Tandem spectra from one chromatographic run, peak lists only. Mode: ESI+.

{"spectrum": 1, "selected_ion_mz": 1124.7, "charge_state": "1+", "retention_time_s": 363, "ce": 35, "mass_to_charge": [1106.7, 1105.7, 1096.7, 1095.6, 1066.6, 1065.7, 1038.6, 1037.7, 995.6, 994.6], "intensity": [27, 22, 4, 3, 100, 94, 5, 3, 8, 7]}

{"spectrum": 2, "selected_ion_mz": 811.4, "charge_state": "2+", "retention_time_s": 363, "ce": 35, "mass_to_charge": [1222.6, 1166.6, 1165.6, 1164.6, 1066.5, 1065.4, 802.0, 794.0, 793.2, 788.5, 737.2, 736.5, 727.9, 723.5, 722.8, 681.0, 680.3, 666.3], "intensity": [7, 8, 18, 11, 8, 6, 4, 15, 5, 25, 100, 39, 6, 5, 11, 12, 47, 15]}

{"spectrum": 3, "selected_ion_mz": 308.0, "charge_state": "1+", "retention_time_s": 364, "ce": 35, "mass_to_charge": [280.0, 266.0, 245.2, 244.1, 209.2, 208.2, 202.0, 180.2, 175.1], "intensity": [100, 55, 12, 88, 8, 7, 27, 3, 9]}

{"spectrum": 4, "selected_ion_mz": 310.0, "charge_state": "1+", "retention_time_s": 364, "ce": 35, "mass_to_charge": [282.0, 267.9, 247.0, 246.0, 245.1, 244.1, 209.2, 208.1, 204.0, 202.0, 177.1], "intensity": [100, 50, 8, 55, 7, 30, 6, 6, 20, 10, 5]}

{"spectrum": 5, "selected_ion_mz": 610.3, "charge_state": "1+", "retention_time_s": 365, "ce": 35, "mass_to_charge": [592.3, 578.3, 577.3, 449.3, 448.3, 436.1, 398.2, 397.2, 368.2, 366.2, 365.3, 236.2, 195.1, 174.2], "intensity": [4, 7, 20, 23, 100, 14, 22, 85, 10, 4, 10, 6, 13, 3]}

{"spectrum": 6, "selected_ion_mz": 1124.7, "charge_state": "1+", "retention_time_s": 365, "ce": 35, "mass_to_charge": [1106.6, 1105.7, 1066.6, 1065.7, 1038.7, 995.7, 994.6], "intensity": [25, 18, 100, 80, 4, 7, 6]}

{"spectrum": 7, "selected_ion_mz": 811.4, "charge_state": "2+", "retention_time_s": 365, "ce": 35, "mass_to_charge": [1222.6, 1166.5, 1165.6, 1164.6, 1066.5, 1065.5, 801.8, 794.1, 793.1, 789.1, 788.1, 737.5, 736.6, 722.7, 681.1, 680.2, 667.0, 666.2], "intensity": [5, 5, 15, 13, 6, 7, 6, 8, 6, 5, 16, 19, 100, 15, 10, 58, 4, 12]}

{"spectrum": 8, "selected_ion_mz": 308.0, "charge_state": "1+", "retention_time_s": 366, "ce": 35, "mass_to_charge": [280.0, 266.0, 245.1, 244.0, 209.1, 208.1, 202.1, 175.0], "intensity": [100, 52, 11, 86, 9, 7, 27, 9]}

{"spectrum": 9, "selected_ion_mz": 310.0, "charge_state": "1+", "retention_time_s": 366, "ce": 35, "mass_to_charge": [282.0, 267.9, 247.2, 246.1, 245.1, 244.0, 211.1, 209.1, 208.1, 204.0, 202.1, 177.1], "intensity": [100, 52, 8, 51, 8, 26, 3, 4, 5, 17, 9, 5]}

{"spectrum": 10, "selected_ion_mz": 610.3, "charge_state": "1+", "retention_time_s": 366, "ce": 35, "mass_to_charge": [592.3, 578.3, 577.2, 449.2, 448.2, 436.2, 398.3, 397.3, 368.2, 366.2, 365.2, 236.3, 195.1], "intensity": [3, 8, 18, 23, 100, 14, 22, 84, 9, 4, 12, 7, 13]}

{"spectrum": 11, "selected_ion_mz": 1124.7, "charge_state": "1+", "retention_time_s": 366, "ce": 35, "mass_to_charge": [1106.6, 1105.7, 1095.7, 1066.6, 1065.7, 1038.7, 1037.7, 995.7, 994.6], "intensity": [20, 23, 3, 82, 100, 4, 4, 6, 8]}

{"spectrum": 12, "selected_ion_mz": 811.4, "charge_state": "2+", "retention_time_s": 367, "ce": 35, "mass_to_charge": [1221.6, 1165.6, 1164.5, 1066.4, 1065.4, 994.5, 801.8, 793.7, 793.0, 788.2, 737.5, 736.6, 727.7, 722.7, 681.0, 680.1, 666.6, 665.8], "intensity": [6, 12, 14, 4, 6, 5, 5, 5, 4, 19, 20, 100, 4, 13, 12, 46, 7, 6]}

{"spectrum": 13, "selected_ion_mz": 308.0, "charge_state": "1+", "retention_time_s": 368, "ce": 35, "mass_to_charge": [280.1, 265.9, 245.1, 244.0, 238.1, 209.1, 208.2, 202.0, 180.2, 175.1], "intensity": [100, 59, 13, 92, 3, 9, 9, 28, 3, 9]}

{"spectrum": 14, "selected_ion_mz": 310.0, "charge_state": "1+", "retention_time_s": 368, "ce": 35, "mass_to_charge": [282.0, 268.0, 247.1, 246.0, 245.3, 244.0, 209.1, 208.1, 204.0, 202.0, 177.1], "intensity": [100, 55, 7, 55, 10, 30, 5, 5, 17, 9, 5]}

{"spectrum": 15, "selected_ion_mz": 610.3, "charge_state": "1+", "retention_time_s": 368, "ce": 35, "mass_to_charge": [592.3, 578.4, 577.3, 449.2, 448.2, 437.3, 436.1, 398.2, 397.2, 368.1, 366.2, 365.2, 236.3, 195.0], "intensity": [4, 9, 22, 32, 100, 4, 12, 26, 80, 9, 6, 13, 5, 15]}

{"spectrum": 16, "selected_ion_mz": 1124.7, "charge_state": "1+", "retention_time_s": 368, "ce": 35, "mass_to_charge": [1106.7, 1105.8, 1096.7, 1066.7, 1065.7, 1038.7, 1037.7, 995.7, 994.6], "intensity": [22, 21, 4, 100, 81, 4, 3, 7, 6]}

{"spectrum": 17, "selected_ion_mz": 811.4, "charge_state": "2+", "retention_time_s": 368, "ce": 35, "mass_to_charge": [1222.6, 1221.5, 1166.6, 1165.6, 1164.5, 1066.5, 1065.4, 801.8, 793.8, 788.5, 787.9, 737.5, 736.8, 728.2, 722.8, 681.0, 680.2, 666.2], "intensity": [7, 4, 7, 18, 9, 7, 5, 4, 8, 19, 5, 24, 100, 7, 11, 14, 44, 16]}

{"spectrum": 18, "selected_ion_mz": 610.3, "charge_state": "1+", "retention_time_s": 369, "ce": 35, "mass_to_charge": [592.3, 578.3, 577.3, 449.2, 448.2, 437.2, 436.2, 398.3, 397.3, 368.2, 366.2, 365.2, 236.3, 195.1, 174.2], "intensity": [3, 9, 18, 29, 100, 3, 12, 29, 90, 9, 6, 9, 6, 13, 3]}

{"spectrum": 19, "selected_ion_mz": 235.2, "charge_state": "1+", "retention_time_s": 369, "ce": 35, "mass_to_charge": [86.1], "intensity": [100]}

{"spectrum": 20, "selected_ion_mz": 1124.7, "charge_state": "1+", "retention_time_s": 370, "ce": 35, "mass_to_charge": [1106.7, 1096.9, 1067.5, 1066.6, 1066.0, 1038.6, 995.6, 995.0], "intensity": [35, 3, 7, 100, 15, 4, 6, 3]}

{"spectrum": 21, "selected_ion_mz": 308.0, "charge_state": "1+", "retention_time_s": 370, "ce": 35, "mass_to_charge": [280.1, 266.0, 245.1, 244.1, 223.0, 209.1, 208.0, 202.1, 180.2, 175.0], "intensity": [100, 36, 9, 87, 3, 7, 5, 24, 4, 7]}

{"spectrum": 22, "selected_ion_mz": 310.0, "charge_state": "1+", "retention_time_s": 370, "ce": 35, "mass_to_charge": [292.2, 291.2, 282.0, 268.0, 247.1, 246.1, 245.1, 244.0, 240.0, 209.2, 208.1, 204.0, 202.0, 177.0, 175.1], "intensity": [13, 5, 100, 41, 8, 61, 4, 24, 3, 6, 5, 20, 10, 7, 5]}

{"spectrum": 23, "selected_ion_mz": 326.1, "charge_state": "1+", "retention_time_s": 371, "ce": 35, "mass_to_charge": [308.1, 290.0, 289.3, 282.1, 271.9, 269.3, 259.7, 258.7, 254.0, 248.1, 164.1, 163.0, 146.1, 145.1, 128.2, 127.1], "intensity": [11, 100, 35, 18, 34, 7, 19, 5, 12, 7, 11, 8, 5, 4, 6, 3]}

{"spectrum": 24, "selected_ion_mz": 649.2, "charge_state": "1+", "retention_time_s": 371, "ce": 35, "mass_to_charge": [621.6, 405.4, 385.5, 324.9], "intensity": [40, 62, 100, 18]}

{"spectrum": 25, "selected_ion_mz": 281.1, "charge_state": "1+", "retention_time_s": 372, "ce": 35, "mass_to_charge": [217.2, 152.1], "intensity": [100, 6]}

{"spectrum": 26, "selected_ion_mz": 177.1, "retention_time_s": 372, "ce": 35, "mass_to_charge": [134.1, 61.1], "intensity": [100, 25]}

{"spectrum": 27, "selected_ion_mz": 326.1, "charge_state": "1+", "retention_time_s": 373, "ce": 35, "mass_to_charge": [308.1, 289.9, 289.1, 282.1, 272.1, 269.1, 268.3, 260.0, 254.2, 248.0, 224.0, 164.1, 163.0, 146.1, 128.2, 127.1], "intensity": [7, 100, 13, 15, 21, 12, 3, 13, 10, 3, 4, 6, 6, 5, 3, 5]}

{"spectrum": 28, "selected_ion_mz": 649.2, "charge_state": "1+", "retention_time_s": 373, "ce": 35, "mass_to_charge": [486.7, 435.5, 325.3, 289.1, 285.7, 223.3], "intensity": [77, 43, 100, 22, 17, 29]}

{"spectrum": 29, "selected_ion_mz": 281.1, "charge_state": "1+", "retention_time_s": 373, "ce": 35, "mass_to_charge": [217.1, 152.2], "intensity": [100, 5]}

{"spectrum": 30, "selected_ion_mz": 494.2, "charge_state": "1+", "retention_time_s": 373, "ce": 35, "mass_to_charge": [475.9, 331.5, 313.9, 152.1], "intensity": [21, 7, 18, 100]}

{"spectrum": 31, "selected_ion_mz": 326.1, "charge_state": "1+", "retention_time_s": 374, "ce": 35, "mass_to_charge": [308.0, 289.9, 289.3, 288.4, 282.0, 272.1, 271.5, 270.2, 269.1, 260.0, 259.3, 258.7, 254.0, 248.1, 164.2, 163.0, 146.1, 128.1], "intensity": [9, 100, 14, 4, 14, 20, 4, 3, 5, 11, 3, 4, 11, 5, 6, 8, 4, 6]}

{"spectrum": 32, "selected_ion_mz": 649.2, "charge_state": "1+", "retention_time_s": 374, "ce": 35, "mass_to_charge": [626.4, 583.3, 558.7, 466.2, 325.2], "intensity": [7, 100, 55, 6, 6]}

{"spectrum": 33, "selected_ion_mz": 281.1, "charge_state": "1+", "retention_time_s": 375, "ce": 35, "mass_to_charge": [217.1, 152.1], "intensity": [100, 5]}

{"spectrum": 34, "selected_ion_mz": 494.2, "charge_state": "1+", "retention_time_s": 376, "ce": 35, "mass_to_charge": [476.1, 475.5, 313.8, 152.1], "intensity": [14, 6, 9, 100]}

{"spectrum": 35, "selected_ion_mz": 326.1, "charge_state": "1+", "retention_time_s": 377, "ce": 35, "mass_to_charge": [308.1, 289.9, 288.7, 282.1, 272.1, 270.3, 269.3, 259.8, 254.0, 164.0, 162.9, 146.0], "intensity": [9, 100, 4, 12, 27, 5, 7, 12, 10, 4, 5, 4]}

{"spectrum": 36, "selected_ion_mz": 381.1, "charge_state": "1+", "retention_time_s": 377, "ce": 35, "mass_to_charge": [363.2, 313.0, 312.0, 291.1, 219.0, 201.1], "intensity": [9, 100, 40, 4, 6, 4]}

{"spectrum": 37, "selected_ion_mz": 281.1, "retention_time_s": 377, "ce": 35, "mass_to_charge": [217.1, 152.2], "intensity": [100, 5]}

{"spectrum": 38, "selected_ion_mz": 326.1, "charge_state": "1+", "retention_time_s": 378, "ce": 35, "mass_to_charge": [308.0, 289.8, 288.5, 282.1, 272.1, 270.2, 269.2, 268.2, 259.9, 258.8, 254.1, 248.1, 164.1, 162.9, 146.0, 144.9, 128.2, 127.1], "intensity": [11, 100, 4, 19, 30, 3, 13, 4, 12, 4, 8, 3, 4, 7, 4, 4, 4, 6]}

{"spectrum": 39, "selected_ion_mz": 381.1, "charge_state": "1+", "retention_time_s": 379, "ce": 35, "mass_to_charge": [363.1, 313.0, 311.9, 291.1, 219.1, 201.2], "intensity": [3, 100, 32, 4, 7, 5]}

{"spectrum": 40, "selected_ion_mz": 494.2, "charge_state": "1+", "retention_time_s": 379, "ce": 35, "mass_to_charge": [475.8, 331.8, 313.7, 152.1], "intensity": [15, 13, 13, 100]}

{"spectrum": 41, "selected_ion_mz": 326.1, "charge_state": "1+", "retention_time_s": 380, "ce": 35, "mass_to_charge": [308.0, 289.9, 289.1, 282.1, 272.1, 271.5, 270.2, 269.2, 268.1, 260.0, 254.1, 164.0, 163.0, 146.1, 145.0, 128.2, 127.0], "intensity": [9, 99, 20, 31, 24, 6, 14, 100, 22, 12, 11, 6, 8, 6, 4, 4, 4]}

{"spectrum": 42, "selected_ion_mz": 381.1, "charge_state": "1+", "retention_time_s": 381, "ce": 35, "mass_to_charge": [362.8, 313.1, 312.1, 290.9, 219.1, 201.1], "intensity": [4, 100, 29, 7, 16, 18]}

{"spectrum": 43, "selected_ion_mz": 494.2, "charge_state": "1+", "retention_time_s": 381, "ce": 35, "mass_to_charge": [475.8, 331.4, 314.1, 313.4, 152.1], "intensity": [10, 5, 8, 5, 100]}

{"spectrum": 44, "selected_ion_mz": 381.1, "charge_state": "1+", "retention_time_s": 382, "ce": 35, "mass_to_charge": [313.1, 312.0, 290.2, 219.1, 201.1], "intensity": [100, 39, 3, 19, 20]}

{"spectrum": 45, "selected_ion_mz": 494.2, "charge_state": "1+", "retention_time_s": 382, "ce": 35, "mass_to_charge": [475.8, 331.8, 330.8, 313.8, 313.1, 152.1], "intensity": [7, 4, 3, 8, 3, 100]}

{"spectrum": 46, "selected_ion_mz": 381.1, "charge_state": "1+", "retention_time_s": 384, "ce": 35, "mass_to_charge": [313.1, 312.0, 219.1, 201.1], "intensity": [100, 32, 41, 24]}

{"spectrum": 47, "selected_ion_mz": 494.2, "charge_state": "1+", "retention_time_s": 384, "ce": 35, "mass_to_charge": [331.9, 313.4, 152.1], "intensity": [4, 4, 100]}

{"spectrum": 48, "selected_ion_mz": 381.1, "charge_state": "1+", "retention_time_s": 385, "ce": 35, "mass_to_charge": [313.0, 312.2, 290.4, 219.2, 201.1], "intensity": [100, 38, 3, 28, 28]}

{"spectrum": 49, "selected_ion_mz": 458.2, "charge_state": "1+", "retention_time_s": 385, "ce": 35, "mass_to_charge": [296.3, 295.6, 289.1, 278.5, 247.0], "intensity": [30, 100, 26, 18, 20]}

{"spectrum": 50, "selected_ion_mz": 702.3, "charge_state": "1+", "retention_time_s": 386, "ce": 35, "mass_to_charge": [508.4, 431.6, 431.0], "intensity": [90, 100, 55]}

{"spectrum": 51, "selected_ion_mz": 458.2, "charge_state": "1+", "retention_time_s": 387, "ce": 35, "mass_to_charge": [427.0, 297.1, 296.1, 134.1], "intensity": [44, 30, 100, 90]}

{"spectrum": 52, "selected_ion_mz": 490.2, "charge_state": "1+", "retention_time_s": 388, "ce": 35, "mass_to_charge": [327.7, 324.8, 309.9, 148.1], "intensity": [4, 3, 6, 100]}

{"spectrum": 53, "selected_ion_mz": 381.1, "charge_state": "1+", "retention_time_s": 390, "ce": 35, "mass_to_charge": [313.0, 312.0, 219.0, 201.1], "intensity": [100, 28, 25, 23]}

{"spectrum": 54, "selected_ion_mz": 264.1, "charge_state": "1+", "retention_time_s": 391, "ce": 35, "mass_to_charge": [246.0, 228.1], "intensity": [100, 24]}

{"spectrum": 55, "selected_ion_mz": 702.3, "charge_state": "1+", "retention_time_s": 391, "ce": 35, "mass_to_charge": [643.4], "intensity": [100]}

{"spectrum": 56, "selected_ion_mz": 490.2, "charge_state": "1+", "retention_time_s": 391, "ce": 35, "mass_to_charge": [328.0, 309.9, 148.1], "intensity": [3, 4, 100]}

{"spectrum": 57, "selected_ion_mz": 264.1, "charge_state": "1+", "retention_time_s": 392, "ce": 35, "mass_to_charge": [246.0, 228.2], "intensity": [100, 22]}

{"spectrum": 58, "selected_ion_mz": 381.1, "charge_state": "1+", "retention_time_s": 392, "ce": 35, "mass_to_charge": [313.1, 312.0, 291.3, 219.0, 201.1], "intensity": [100, 36, 4, 26, 22]}

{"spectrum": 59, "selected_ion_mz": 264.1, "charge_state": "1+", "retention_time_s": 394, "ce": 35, "mass_to_charge": [246.1, 228.0], "intensity": [100, 21]}

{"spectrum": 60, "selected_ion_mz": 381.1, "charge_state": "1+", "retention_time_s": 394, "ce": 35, "mass_to_charge": [313.1, 312.0, 219.0, 201.1], "intensity": [100, 35, 28, 24]}

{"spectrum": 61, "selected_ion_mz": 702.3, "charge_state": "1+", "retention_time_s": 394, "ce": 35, "mass_to_charge": [685.1, 480.8, 309.6], "intensity": [51, 53, 100]}

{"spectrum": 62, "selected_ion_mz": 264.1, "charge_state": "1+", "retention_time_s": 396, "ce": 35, "mass_to_charge": [246.2, 245.6, 228.0, 200.2], "intensity": [100, 10, 22, 4]}

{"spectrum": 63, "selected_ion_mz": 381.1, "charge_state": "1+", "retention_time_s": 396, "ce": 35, "mass_to_charge": [313.1, 312.0, 219.1, 201.1], "intensity": [100, 28, 14, 19]}

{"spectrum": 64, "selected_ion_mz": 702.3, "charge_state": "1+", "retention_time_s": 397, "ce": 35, "mass_to_charge": [521.7, 441.2, 432.1, 407.9, 382.0, 311.4], "intensity": [75, 27, 27, 62, 100, 42]}

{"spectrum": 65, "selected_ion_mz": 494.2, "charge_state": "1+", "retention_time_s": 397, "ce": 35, "mass_to_charge": [475.7, 433.9, 362.3, 331.4, 322.8, 313.7, 281.1, 152.1], "intensity": [3, 3, 29, 3, 7, 6, 7, 100]}

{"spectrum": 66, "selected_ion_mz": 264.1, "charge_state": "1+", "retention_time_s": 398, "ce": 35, "mass_to_charge": [246.0, 245.3, 228.1, 200.2], "intensity": [100, 11, 24, 5]}

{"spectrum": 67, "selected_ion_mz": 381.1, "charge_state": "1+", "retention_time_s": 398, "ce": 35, "mass_to_charge": [312.9, 312.0, 219.1, 201.1], "intensity": [100, 24, 10, 16]}

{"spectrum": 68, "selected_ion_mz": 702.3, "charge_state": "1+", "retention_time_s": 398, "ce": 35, "mass_to_charge": [684.8, 522.2, 402.1, 211.1], "intensity": [100, 10, 51, 34]}

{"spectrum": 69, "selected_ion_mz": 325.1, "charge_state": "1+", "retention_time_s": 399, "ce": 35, "mass_to_charge": [307.1, 288.8, 269.3, 268.2], "intensity": [4, 10, 46, 100]}

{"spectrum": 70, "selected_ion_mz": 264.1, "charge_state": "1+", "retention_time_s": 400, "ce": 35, "mass_to_charge": [246.0, 228.0, 200.1], "intensity": [100, 24, 5]}

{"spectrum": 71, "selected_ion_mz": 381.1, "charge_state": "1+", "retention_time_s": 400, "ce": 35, "mass_to_charge": [313.0, 312.0, 219.0, 201.1], "intensity": [100, 16, 11, 6]}

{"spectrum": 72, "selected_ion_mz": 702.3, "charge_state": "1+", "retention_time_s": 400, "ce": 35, "mass_to_charge": [685.2, 683.4, 597.0, 540.2, 481.4, 479.7, 477.4, 413.0, 281.1, 271.0], "intensity": [67, 100, 21, 85, 64, 33, 37, 35, 60, 42]}

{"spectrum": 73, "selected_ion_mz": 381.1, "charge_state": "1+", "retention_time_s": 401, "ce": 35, "mass_to_charge": [313.0, 312.1, 219.1, 201.1], "intensity": [100, 30, 7, 11]}

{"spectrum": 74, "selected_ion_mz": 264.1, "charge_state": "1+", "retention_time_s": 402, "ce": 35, "mass_to_charge": [246.1, 228.1, 216.0, 200.1], "intensity": [100, 33, 4, 9]}

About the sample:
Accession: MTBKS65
